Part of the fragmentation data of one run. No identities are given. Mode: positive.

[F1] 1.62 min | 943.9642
strong, >40%: 943.951
medium, 10-40%: 314.902,339.843,509.885,563.934,620.968,743.093,759.151,785.046
weak, <10%: 593.242,679.941

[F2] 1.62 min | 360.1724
strong, >40%: 163.074
medium, 10-40%: 104.994,105.036,163.032,164.084,199.100,233.038,255.236,307.175
weak, <10%: 86.021,215.012,265.014,319.191,355.195,360.172

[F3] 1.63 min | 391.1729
strong, >40%: 233.076
medium, 10-40%: 99.072,149.011,197.008,234.076
weak, <10%: 181.212,228.143,268.269,269.134,371.153,389.245

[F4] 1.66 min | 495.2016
strong, >40%: 337.105
medium, 10-40%: 337.004,337.048,338.109
weak, <10%: 105.033,181.083,199.043,209.084,211.013,229.075,283.035,283.091,289.019,303.002,305.102,325.169,335.183,337.200,339.123,459.061

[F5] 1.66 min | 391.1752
strong, >40%: 233.081
medium, 10-40%: 234.088,261.118,333.282
weak, <10%: 105.023,177.996,191.107,281.071,293.221,370.212,371.218

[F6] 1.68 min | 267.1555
strong, >40%: 267.153
medium, 10-40%: 197.015,233.214,244.999,263.001,263.042,263.089,265.207,265.262
weak, <10%: 105.036,247.252

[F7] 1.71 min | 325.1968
strong, >40%: 105.031,160.987,166.053,183.094,191.040,210.208,247.241,269.115,278.099,283.280,299.170,307.266,310.123,323.080
medium, 10-40%: 265.262,303.278,323.385

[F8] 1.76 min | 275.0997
strong, >40%: 152.918,187.111,197.018,218.063,248.097,273.256
medium, 10-40%: 241.096,253.097

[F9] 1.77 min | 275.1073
strong, >40%: 105.040,189.048,221.887,251.091,257.133
medium, 10-40%: 242.306

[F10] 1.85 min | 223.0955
strong, >40%: 223.095
weak, <10%: 202.938

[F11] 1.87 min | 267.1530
strong, >40%: 98.974,161.088,196.999,199.096,224.998,237.068,248.138,249.067,249.140,256.947
medium, 10-40%: 157.905,204.914,265.243

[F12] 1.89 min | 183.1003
strong, >40%: 97.971,125.057,127.075,159.968,165.092
medium, 10-40%: 94.076,95.083,97.071,109.099,131.974,166.091,177.981

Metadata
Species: Homo sapiens
Acquired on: maXis
Treatment: decomposition of donor body outdoors
Method: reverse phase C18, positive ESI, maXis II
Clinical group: deceased
Extract: 80% methanol
Material: skin swab
Study: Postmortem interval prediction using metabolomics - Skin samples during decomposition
